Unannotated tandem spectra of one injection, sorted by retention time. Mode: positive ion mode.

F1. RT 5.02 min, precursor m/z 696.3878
  195.0817  14
  226.9875  22
  240.8979  15
  273.0587  14
  273.1870  15
  279.2302  13
  356.9052  14
  364.1761  17
  369.0387  12
  416.8169  14
  475.2981  13
  585.1837  13
  619.2919  13
  629.1924  21
  647.6630  17
  685.3798  14
  685.4266  14
  687.3403  13
  693.3672  17
  693.4039  17
  694.3711  28
  696.3858  100

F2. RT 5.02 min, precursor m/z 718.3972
  277.1256  15
  282.1746  15
  291.1616  13
  363.8344  19
  435.2944  18
  473.2480  20
  496.3228  15
  526.7722  24
  579.3821  23
  583.3315  15
  648.3419  17
  652.3554  16
  653.3586  26
  657.6542  19
  658.6396  19
  673.3343  15
  674.9104  17
  681.8983  17
  708.4077  14
  715.9178  20
  716.8815  21
  718.4013  100

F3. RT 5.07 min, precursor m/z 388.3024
  129.0807  17
  184.8586  13
  231.1806  14
  277.1221  8
  289.6996  13
  290.0554  13
  317.9945  15
  319.1739  13
  337.7080  21
  340.3359  10
  350.9814  15
  373.2639  17
  385.2832  14
  386.2018  19
  386.3153  10
  386.4366  6
  388.3081  100

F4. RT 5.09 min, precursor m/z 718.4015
  143.9822  72
  167.7959  75
  171.1434  66
  203.0563  55
  265.0927  55
  287.1645  56
  345.0926  46
  383.1765  48
  419.9025  49
  494.2452  56
  605.3443  46
  621.3438  52
  647.5361  46
  650.3754  58
  671.4141  48
  679.0788  68
  682.3918  49
  691.1334  62
  705.8721  100
  715.2786  56
  715.3127  48
  718.4005  61

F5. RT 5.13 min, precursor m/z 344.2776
  95.0863  11
  105.8697  7
  114.0772  9
  122.9042  10
  128.8593  1
  132.0441  11
  133.9745  9
  157.9294  4
  159.0821  15
  196.1675  7
  233.1551  8
  240.2374  7
  263.1684  7
  273.8158  11
  275.9475  8
  285.2024  27
  317.7571  7
  341.2475  8
  341.3284  13
  342.2593  8
  342.3035  13
  344.2786  100

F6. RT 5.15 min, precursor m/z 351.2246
  101.9360  6
  111.8897  6
  126.0573  9
  147.1182  7
  156.0167  5
  177.8182  6
  265.0993  6
  271.2364  5
  274.9745  7
  284.6977  7
  289.2087  5
  305.2209  5
  308.1252  13
  321.3396  5
  328.1289  5
  331.2983  5
  332.1829  5
  341.9351  5
  343.6708  6
  348.9951  23
  349.2045  7
  351.2254  100

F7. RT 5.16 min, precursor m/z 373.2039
  95.0455  50
  103.0240  56
  206.1281  28
  291.1921  37
  308.1416  40
  329.0670  18
  344.8451  45
  355.1852  42
  371.2557  25
  373.2092  100

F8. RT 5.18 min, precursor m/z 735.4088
  145.0949  24
  185.0534  20
  226.9454  29
  261.1186  16
  299.1935  28
  390.1977  18
  441.3276  22
  453.2565  24
  492.1500  20
  519.3296  15
  553.1358  15
  587.3035  23
  591.2992  23
  629.8761  22
  647.3536  25
  695.9921  23
  712.3751  20
  714.6026  18
  727.1871  20
  732.3810  21
  733.3185  20
  735.4137  100

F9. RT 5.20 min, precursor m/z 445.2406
  171.1044  33
  171.1355  17
  189.0933  22
  209.0905  24
  213.1100  11
  214.2155  21
  224.7978  22
  239.1445  20
  243.1892  20
  244.1275  7
  268.8881  16
  280.2588  23
  352.1459  19
  358.0755  21
  358.8250  20
  363.7053  17
  375.7021  24
  390.3081  25
  399.6628  17
  418.1101  19
  442.2901  14
  445.2412  100

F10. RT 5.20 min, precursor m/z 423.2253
  129.0627  12
  201.9349  10
  210.1076  16
  224.9411  15
  263.1554  13
  288.9245  10
  291.1582  11
  293.1142  10
  293.1790  13
  301.1938  10
  310.2730  11
  354.8589  12
  357.2098  10
  358.3317  17
  359.2176  9
  375.1237  12
  380.2371  9
  420.3800  9
  421.2118  15
  421.2521  21
  421.3313  14
  423.2284  100

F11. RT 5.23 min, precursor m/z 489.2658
  85.9728  17
  149.0923  13
  171.1436  25
  193.0827  22
  204.1755  18
  219.1138  14
  222.1411  18
  222.9576  15
  245.1019  15
  287.1411  16
  311.2415  13
  347.1814  15
  363.1824  16
  366.0893  14
  407.2024  16
  407.2827  17
  423.0901  15
  431.1025  15
  466.3073  26
  486.3045  14
  487.2926  37
  489.2659  100

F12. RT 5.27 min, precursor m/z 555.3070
  109.1071  46
  112.0181  63
  118.9428  34
  143.0881  43
  173.1281  38
  227.1165  44
  250.9097  44
  260.1680  57
  287.1545  43
  293.0904  24
  313.7641  24
  316.0351  26
  362.9125  41
  450.9336  52
  451.1999  24
  511.2880  50
  535.3352  47
  540.3757  48
  550.0605  24
  553.2720  23
  553.3212  37
  555.3061  100

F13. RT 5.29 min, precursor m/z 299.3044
  123.1139  4
  157.0976  4
  192.1765  4
  203.1018  4
  209.1855  4
  210.1279  5
  210.8469  4
  238.8173  4
  238.8757  5
  239.1373  4
  242.0732  4
  242.9473  4
  251.1178  8
  274.9069  4
  280.2610  17
  281.2654  6
  282.2773  26
  283.2856  6
  288.1571  5
  297.1169  9
  297.2469  9
  299.3051  100

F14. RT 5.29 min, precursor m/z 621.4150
  191.1295  9
  241.1420  13
  250.1788  7
  274.0265  7
  277.1488  9
  321.2847  17
  322.3109  8
  323.2978  8
  337.1638  7
  378.1830  9
  381.2779  9
  467.2187  7
  558.8430  8
  578.3191  7
  582.1641  7
  598.3235  11
  602.3760  8
  607.0549  8
  611.3781  7
  618.7275  14
  619.5743  8
  621.4188  100

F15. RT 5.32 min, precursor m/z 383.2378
  111.0743  6
  191.1845  6
  195.0039  8
  270.7155  8
  272.7529  7
  313.1685  5
  313.2073  7
  317.9485  6
  331.2151  7
  343.2282  6
  345.2000  5
  345.2296  8
  365.1758  8
  366.1577  5
  367.2584  27
  367.3736  6
  378.3106  7
  380.2974  14
  380.8816  12
  381.1418  10
  381.2597  68
  383.2401  100

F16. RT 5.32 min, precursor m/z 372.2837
  113.0696  15
  122.0209  17
  125.9791  21
  158.9691  14
  159.0750  79
  162.9180  14
  214.2155  14
  246.0874  15
  280.8789  14
  291.1922  15
  292.2324  16
  311.3046  20
  312.2570  16
  313.1791  14
  327.1058  19
  339.1145  16
  343.4126  14
  354.2862  15
  355.2549  100
  356.2607  22
  357.2632  17
  370.3053  32

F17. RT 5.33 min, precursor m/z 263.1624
  144.1710  100
  179.9184  78
  261.0995  59
  261.1252  67
  261.1510  94

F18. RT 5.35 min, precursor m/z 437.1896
  110.0739  18
  115.8527  12
  131.0875  16
  218.9341  14
  246.0657  11
  251.1210  7
  268.3108  8
  289.1817  13
  299.2076  9
  304.1336  16
  306.2929  9
  316.1484  10
  319.2133  14
  332.1830  9
  333.1995  14
  343.2689  15
  363.2729  11
  388.2897  14
  419.2833  13
  424.2452  19
  435.2810  12
  437.1917  100

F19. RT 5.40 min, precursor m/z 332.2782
  104.0696  26
  110.1115  11
  111.1163  13
  113.0612  17
  119.0840  14
  123.1183  12
  164.9209  12
  176.9726  13
  211.2083  12
  249.8956  12
  251.1241  12
  268.2634  47
  269.2683  97
  270.2667  36
  272.1420  14
  296.2336  12
  303.7103  15
  313.2743  14
  329.2548  16
  330.1764  12
  330.3141  100
  332.2790  39

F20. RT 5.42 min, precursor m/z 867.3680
  259.0550  14
  259.1671  9
  292.2018  9
  299.1938  11
  320.0638  11
  360.0065  10
  374.2339  12
  437.1937  21
  449.8651  15
  451.2676  13
  453.1697  100
  454.1806  56
  455.1687  30
  455.3526  11
  456.1802  11
  547.1052  9
  632.1315  15
  692.7726  14
  709.0436  9
  781.0812  9
  790.5827  10
  813.5060  12

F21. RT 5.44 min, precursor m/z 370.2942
  100.8998  9
  131.0761  10
  144.0946  7
  158.9941  8
  159.0820  7
  175.8649  7
  193.0909  8
  197.1862  8
  244.8993  7
  251.2281  8
  257.2705  8
  265.7965  11
  268.2642  33
  269.1623  7
  283.1115  7
  292.2188  10
  346.2251  11
  353.1550  7
  355.2590  16
  356.2567  16
  358.9121  7
  370.2928  100

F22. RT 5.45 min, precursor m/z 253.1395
  119.0405  6
  149.0704  16
  155.1082  15
  178.0731  14
  182.9747  13
  183.7967  21
  195.1345  18
  195.2096  14
  227.1254  17
  233.1094  19
  233.1367  11
  237.1899  20
  237.2113  14
  243.0527  21
  251.0831  16
  251.1304  18
  251.1556  17
  253.1403  100

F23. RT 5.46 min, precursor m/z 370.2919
  102.9856  23
  125.0225  32
  133.0958  19
  151.1088  22
  152.9616  30
  172.0325  23
  268.2599  45
  269.2732  31
  296.0622  28
  299.1902  18
  301.2213  19
  304.2028  22
  306.2683  23
  312.2357  25
  313.2177  21
  351.2500  19
  354.2180  18
  355.2622  22
  365.8111  26
  368.0146  22
  368.7480  29
  370.2932  100

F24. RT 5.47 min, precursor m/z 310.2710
  115.0848  73
  135.0431  77
  142.9381  75
  144.1184  90
  145.1477  70
  177.0864  70
  193.1627  60
  207.1437  82
  213.1477  57
  234.8141  23
  247.2434  53
  254.8499  60
  256.2501  97
  267.2066  100
  276.1986  53
  277.2150  70
  291.2023  38
  295.2169  68

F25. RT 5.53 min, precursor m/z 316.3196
  106.0520  3
  106.0879  11
  131.8360  4
  134.1542  14
  140.9203  10
  157.9068  1
  159.1171  13
  184.8181  4
  233.2279  12
  234.0493  7
  271.1906  11
  274.0825  11
  280.2555  11
  297.3239  12
  299.2523  10
  300.2895  7
  301.2180  13
  316.3204  100

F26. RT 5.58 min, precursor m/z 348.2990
  89.9391  15
  122.0826  11
  160.0878  13
  180.1215  2
  201.9463  9
  291.1889  12
  308.2606  4
  309.0999  14
  310.2872  11
  311.1208  35
  313.2497  10
  323.1154  6
  328.2805  9
  328.3310  11
  332.6947  7
  346.2934  16
  348.2980  100

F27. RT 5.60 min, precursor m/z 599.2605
  132.9948  6
  142.9398  16
  199.1726  8
  235.1222  6
  289.1714  7
  310.7288  7
  311.1252  27
  312.1373  6
  329.1246  7
  332.3206  7
  335.1384  6
  337.1075  8
  341.1405  7
  431.0648  7
  468.1999  6
  521.2592  6
  555.2819  6
  561.3627  7
  576.3629  7
  591.2994  6
  597.3178  9
  599.2641  100

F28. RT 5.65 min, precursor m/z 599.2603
  142.9408  32
  176.1898  15
  206.8059  19
  289.6828  19
  309.2037  43
  311.1266  32
  313.1263  15
  319.1350  10
  325.2619  14
  327.0951  15
  330.1474  20
  342.7122  10
  353.1888  17
  432.0698  16
  447.1042  13
  457.2785  17
  513.6714  12
  559.3418  12
  579.3677  10
  596.3923  14
  597.3502  14
  599.2631  100

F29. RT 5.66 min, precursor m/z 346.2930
  98.0552  14
  110.1032  17
  165.0820  13
  171.0940  16
  192.9637  14
  205.1977  22
  208.9466  14
  217.1414  14
  239.1834  17
  243.1924  16
  279.1338  21
  299.1834  17
  302.2033  16
  310.2731  12
  323.1010  15
  327.2571  13
  327.2823  16
  328.2768  19
  331.2079  13
  341.1232  17
  344.1304  20
  346.2978  100

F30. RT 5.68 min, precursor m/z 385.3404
  95.0863  27
  129.1057  21
  129.9052  30
  136.9260  30
  195.1707  25
  203.0962  16
  210.8642  16
  227.1675  25
  261.1735  21
  268.9664  19
  290.2454  17
  305.1181  24
  306.1152  35
  323.1223  41
  324.1179  17
  327.2247  18
  342.1377  30
  367.3279  38
  369.2147  20
  382.7328  24
  383.2487  29
  385.3413  100

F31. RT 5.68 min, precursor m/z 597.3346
  131.9046  36
  142.9374  89
  144.0635  36
  242.8170  38
  258.1428  51
  301.0695  62
  309.2061  62
  310.2028  54
  311.1246  36
  312.1304  100
  340.2994  51
  343.1360  62
  398.3072  42
  431.0734  68
  454.2320  47
  520.2421  51
  528.0292  51
  529.0588  42
  533.2650  42
  563.8130  51
  564.3046  78
  594.2460  56

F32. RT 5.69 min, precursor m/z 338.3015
  87.9508  9
  112.0897  17
  229.1214  36
  253.1402  28
  273.1474  21
  292.2492  28
  293.1618  22
  293.2061  19
  295.2374  23
  301.1764  26
  323.1151  31
  336.1156  17
  336.2944  19
  338.3033  100

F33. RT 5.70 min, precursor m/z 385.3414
  154.9272  36
  159.0756  20
  172.9421  15
  280.3353  15
  300.1755  14
  308.2289  23
  323.1137  21
  324.1176  23
  341.1304  17
  343.1329  57
  344.1283  18
  345.1370  18
  351.2387  23
  359.1419  14
  364.1266  20
  369.2774  39
  370.2737  21
  382.2382  20
  383.2389  20
  383.2817  21
  383.3168  19
  385.3383  100

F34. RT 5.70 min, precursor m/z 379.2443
  150.1414  18
  159.0769  6
  189.9974  10
  235.2077  9
  247.7417  13
  249.1471  11
  260.1002  11
  278.0938  13
  311.1255  43
  311.1850  9
  313.1259  15
  313.2071  21
  314.2153  10
  315.2357  9
  350.6794  13
  362.2794  12
  364.2899  14
  365.2326  8
  376.2577  10
  376.6824  11
  377.2421  13
  379.2451  100

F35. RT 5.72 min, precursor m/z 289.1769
  191.1319  25
  195.1398  13
  215.1804  15
  220.9349  23
  241.0303  7
  242.9872  7
  248.1363  17
  249.9140  18
  283.3087  26
  287.1270  13
  287.1619  21
  287.1979  17
  287.2368  18
  287.2822  18
  287.3058  18
  289.1783  100

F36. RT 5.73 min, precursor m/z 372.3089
  80.9386  15
  113.0631  18
  211.2050  16
  232.2771  23
  263.7817  5
  277.9143  15
  311.1250  16
  313.2350  14
  324.2714  20
  327.1881  12
  329.2470  12
  334.1550  20
  338.1178  19
  348.2384  16
  351.9698  9
  353.2256  20
  370.2243  9
  372.3073  100

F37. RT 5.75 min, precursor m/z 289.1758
  109.0986  51
  157.9790  61
  180.8295  55
  207.8917  52
  228.2482  28
  250.1751  49
  269.1976  44
  269.2597  53
  287.0696  65
  287.1635  56
  289.1732  100

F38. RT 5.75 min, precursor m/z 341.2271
  87.0092  27
  97.0622  39
  132.0780  29
  191.0603  35
  237.2200  29
  240.2351  35
  251.2371  39
  280.2482  46
  282.2785  32
  294.2802  26
  294.9702  33
  295.2095  36
  296.2329  37
  315.1716  35
  322.3065  35
  322.9536  30
  323.2685  27
  326.9756  42
  339.1744  38
  339.2897  37
  339.3191  40
  341.2307  100

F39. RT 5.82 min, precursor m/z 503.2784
  140.9628  39
  158.9087  48
  190.8213  20
  194.0849  57
  199.1697  29
  241.2376  35
  303.1968  38
  333.1845  39
  351.2051  21
  365.1450  24
  365.2401  33
  367.0300  29
  443.1859  44
  471.3444  28
  479.4201  65
  485.3256  26
  488.3205  37
  496.7438  43
  501.2742  21
  501.3411  9
  501.7779  22
  503.2829  100

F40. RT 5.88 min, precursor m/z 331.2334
  219.1283  11
  261.0254  12
  269.2764  12
  271.2021  100
  271.2821  10
  272.1904  10
  272.2105  9
  273.2098  10
  273.8221  10
  273.9143  7
  274.2339  4
  293.1890  11
  311.3044  4
  314.2364  13
  314.2752  13
  328.2260  8
  328.3451  9
  329.1714  16
  329.2083  9
  329.2437  30
  331.2329  8

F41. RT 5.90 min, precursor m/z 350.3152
  95.0626  18
  101.8999  8
  112.0829  15
  121.0993  7
  123.1116  9
  149.1311  9
  177.8766  8
  203.0933  10
  224.1358  11
  231.2122  7
  235.0186  8
  266.8846  6
  271.0529  12
  293.2199  6
  313.1861  7
  313.8980  6
  325.8507  6
  328.9081  8
  330.8783  8
  332.3026  6
  341.8027  9
  350.3154  100

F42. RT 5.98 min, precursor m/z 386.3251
  109.1049  12
  112.0770  11
  141.1234  14
  151.1478  12
  169.1598  16
  169.9476  10
  175.1001  11
  181.1644  18
  199.1696  11
  200.1736  12
  243.2231  11
  282.0873  13
  289.1542  11
  305.2691  9
  316.2080  12
  317.1962  10
  327.2386  17
  335.2912  12
  346.3913  12
  356.7280  14
  384.3108  11
  386.3240  100

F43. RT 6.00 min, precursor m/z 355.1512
  93.0688  3
  106.0478  3
  107.0812  3
  137.1373  5
  160.0472  3
  179.1075  3
  222.8413  2
  283.7478  3
  298.2371  3
  302.1579  3
  313.1844  5
  314.1340  3
  315.1825  3
  335.2220  3
  336.3247  7
  338.2350  4
  339.2680  3
  345.6694  3
  349.8597  3
  353.2308  5
  353.3528  4
  355.1525  100

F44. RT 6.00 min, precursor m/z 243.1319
  110.9696  22
  111.0836  28
  118.0912  7
  121.0969  18
  135.0823  31
  163.1440  34
  164.1522  29
  171.1407  35
  205.1860  22
  205.2059  15
  215.1630  33
  216.1655  17
  223.1950  16
  226.1753  7
  243.1309  100

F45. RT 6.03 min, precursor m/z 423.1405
  109.1049  39
  160.0397  35
  223.1980  24
  257.0691  24
  267.7336  26
  291.1613  24
  295.2056  29
  296.1886  24
  319.1950  35
  325.1537  31
  328.1898  34
  355.1551  100
  356.1574  22
  356.2020  22
  356.8972  19
  357.1490  22
  397.1754  25
  399.1571  23
  420.3427  24
  421.2164  20
  421.2562  27
  421.3314  21

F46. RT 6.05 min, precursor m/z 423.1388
  123.0430  46
  236.1394  30
  308.8964  28
  320.0099  29
  343.1872  30
  355.1488  100
  356.1381  23
  356.1644  40
  357.1487  45
  373.1368  37
  373.1637  31
  379.2708  31
  383.2114  34
  385.3064  25
  404.4952  24
  408.3431  9
  420.3183  20
  421.1878  26
  421.2654  39
  421.3431  25

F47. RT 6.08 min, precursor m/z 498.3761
  105.1234  95
  226.9484  55
  243.1083  85
  277.1717  43
  283.1280  45
  294.9432  45
  330.3930  47
  353.3867  42
  385.2323  63
  416.3128  58
  430.0900  50
  431.1431  63
  433.1953  55
  433.8377  42
  462.7591  88
  466.7537  100
  475.9835  77
  481.3743  43
  488.3112  90
  491.0026  80
  495.5955  100
  495.8192  75

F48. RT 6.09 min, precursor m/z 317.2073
  88.9358  36
  176.0892  36
  234.1526  5
  273.1801  29
  274.1877  19
  280.2552  37
  280.3152  9
  282.2579  26
  289.2355  55
  289.3202  11
  297.7149  42
  298.3196  43
  299.2017  100
  299.3071  11
  300.1974  24
  301.2211  31
  315.1126  25
  315.1708  33
  315.2626  38
  317.2077  87

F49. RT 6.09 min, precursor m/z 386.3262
  104.0669  39
  106.9680  22
  107.0833  28
  141.1306  17
  159.1572  11
  163.1644  7
  237.2173  23
  282.1844  31
  284.8956  21
  295.0663  22
  297.6772  8
  312.2461  15
  317.2034  15
  321.2038  18
  329.8000  17
  347.2625  14
  367.1673  19
  368.3158  32
  383.9911  8
  384.2641  8
  384.3031  15
  386.3273  100

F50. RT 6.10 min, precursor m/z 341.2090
  106.0437  19
  142.9357  13
  142.9523  8
  154.0934  19
  263.1583  22
  269.8089  26
  278.1368  8
  281.2590  52
  293.2060  16
  305.9686  15
  312.9006  26
  321.2466  21
  323.2008  12
  323.2617  16
  324.3146  22
  329.0342  12
  339.1618  28
  339.1883  100
  339.2472  42
  339.2938  20
  341.2076  46

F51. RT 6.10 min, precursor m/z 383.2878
  129.0694  57
  130.0457  77
  219.2078  46
  223.1415  45
  237.2356  55
  238.2330  64
  255.2630  48
  272.2270  59
  301.2246  52
  315.1932  59
  317.2176  52
  317.9234  36
  321.1610  46
  335.1893  59
  340.1522  42
  341.2433  46
  365.2705  52
  381.1337  62
  381.2542  100
  381.3047  45
  381.3319  52
  383.2836  49

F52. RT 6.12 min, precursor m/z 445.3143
  121.0620  16
  295.1656  12
  338.7260  13
  350.2957  23
  350.8025  19
  377.3510  9
  379.1084  13
  387.1238  14
  387.1999  13
  409.2609  4
  410.2520  16
  441.0435  13
  443.1937  13
  443.2615  13
  443.3244  12
  445.3152  100

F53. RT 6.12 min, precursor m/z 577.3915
  103.0502  12
  235.1405  10
  249.1032  11
  270.9676  10
  291.1275  11
  319.2166  13
  333.2755  10
  351.1903  11
  398.2473  11
  436.2789  10
  506.7928  14
  511.1527  10
  523.3470  10
  524.2762  13
  542.8813  11
  543.7952  16
  551.9664  12
  554.6302  15
  555.3148  10
  555.7933  12
  575.3264  12
  577.3889  100

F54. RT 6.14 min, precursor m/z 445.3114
  92.1094  13
  136.0464  12
  141.0739  12
  172.0585  8
  221.2192  11
  222.9781  11
  226.9574  9
  243.9408  10
  299.1763  6
  311.1920  10
  344.2833  10
  373.8486  9
  379.1040  11
  410.2559  12
  410.8124  17
  411.3007  9
  442.1642  10
  442.3819  2
  443.1764  14
  443.2944  12
  443.3494  28
  445.3131  100

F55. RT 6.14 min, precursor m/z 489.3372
  236.1670  14
  253.0800  9
  268.2127  8
  345.1998  11
  351.2498  9
  355.1549  9
  373.2523  10
  376.1920  11
  377.1731  12
  383.1297  13
  385.1425  10
  421.1595  9
  425.1389  9
  429.8878  13
  446.1532  11
  469.3848  10
  471.5605  14
  474.1486  10
  486.3740  25
  487.1031  8
  487.3183  9
  489.3387  100

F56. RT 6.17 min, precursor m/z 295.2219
  111.1203  14
  130.9142  15
  158.9664  10
  179.1049  14
  221.1111  43
  222.1262  16
  232.2803  11
  236.1976  13
  237.2264  11
  238.2545  11
  244.1397  13
  255.1358  11
  255.2471  11
  257.2561  28
  260.1931  11
  275.2532  10
  277.1837  15
  277.2172  16
  292.9674  8
  293.1650  8
  293.2065  55
  295.2232  100

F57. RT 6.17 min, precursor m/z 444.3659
  93.0669  11
  107.0853  9
  162.1135  14
  225.1439  9
  265.1639  7
  265.2838  8
  270.2144  9
  277.1452  9
  281.1155  10
  283.1815  11
  284.2711  10
  311.1673  12
  313.2034  6
  333.9951  11
  375.1696  11
  383.2776  6
  385.3026  7
  388.1245  10
  433.7879  8
  441.2898  9
  442.3106  10
  444.3645  100

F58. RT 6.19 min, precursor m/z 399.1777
  92.0521  3
  109.0675  5
  199.8050  3
  225.1320  3
  264.7784  3
  283.2624  4
  283.3156  3
  295.0902  3
  296.3052  3
  303.7585  3
  311.1884  3
  317.2176  3
  329.1978  5
  329.9626  3
  335.2439  3
  357.1358  3
  357.9735  3
  358.1656  3
  380.3454  3
  388.4226  4
  397.1675  4
  399.1776  100

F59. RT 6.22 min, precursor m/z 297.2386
  92.1170  30
  119.0816  26
  125.1337  36
  138.0595  31
  138.1390  32
  140.1133  34
  151.1502  28
  158.9651  35
  171.1277  30
  185.1562  40
  217.1909  34
  219.2077  24
  235.1709  29
  237.1896  40
  239.2108  28
  246.2214  25
  252.1783  34
  273.1538  31
  278.2131  45
  282.3180  29
  295.2282  79
  297.2382  100

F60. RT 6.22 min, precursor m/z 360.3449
  193.1930  50
  199.1612  38
  256.2656  16
  299.1589  48
  325.3296  29
  327.1702  34
  334.1879  25
  340.3063  35
  342.3214  33
  343.2388  33
  345.0591  44
  358.2333  30
  360.3444  100

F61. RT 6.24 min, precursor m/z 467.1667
  222.1081  11
  275.2796  19
  282.1476  11
  396.4579  13
  399.1810  100
  399.8634  14
  400.1824  28
  400.2475  8
  401.1823  14
  402.1690  7
  424.2201  12
  426.1448  12
  430.7630  17
  434.7502  18
  442.2269  12
  461.1635  8
  464.2717  13
  464.3102  11
  464.8250  15
  465.2699  13
  465.3182  11
  465.3428  26

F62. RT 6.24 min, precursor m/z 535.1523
  105.0703  31
  121.0619  52
  142.9452  38
  261.2826  46
  283.1280  29
  316.7959  27
  332.2188  27
  335.1783  41
  391.0591  27
  399.1766  100
  400.1716  30
  421.0572  30
  438.2347  28
  438.7181  38
  467.1795  30
  485.2642  48
  509.9607  52
  513.9461  54
  514.6121  48
  533.2962  42
  533.3890  31
  533.6414  38

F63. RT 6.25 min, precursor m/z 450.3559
  154.0514  24
  223.1267  30
  255.8835  21
  261.2151  26
  296.8124  26
  317.2111  41
  323.2402  17
  331.1858  24
  332.1826  20
  347.1772  26
  383.2504  20
  388.1167  18
  399.1811  18
  409.1399  22
  428.2222  24
  431.1390  15
  435.9960  33
  447.2384  15
  448.3039  24
  448.4472  11
  448.4936  36
  450.3543  100

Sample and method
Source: Homo sapiens
MS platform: maXis
Preparation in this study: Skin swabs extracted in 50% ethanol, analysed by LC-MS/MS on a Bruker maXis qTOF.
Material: facial skin swab
Time: day 10
Study: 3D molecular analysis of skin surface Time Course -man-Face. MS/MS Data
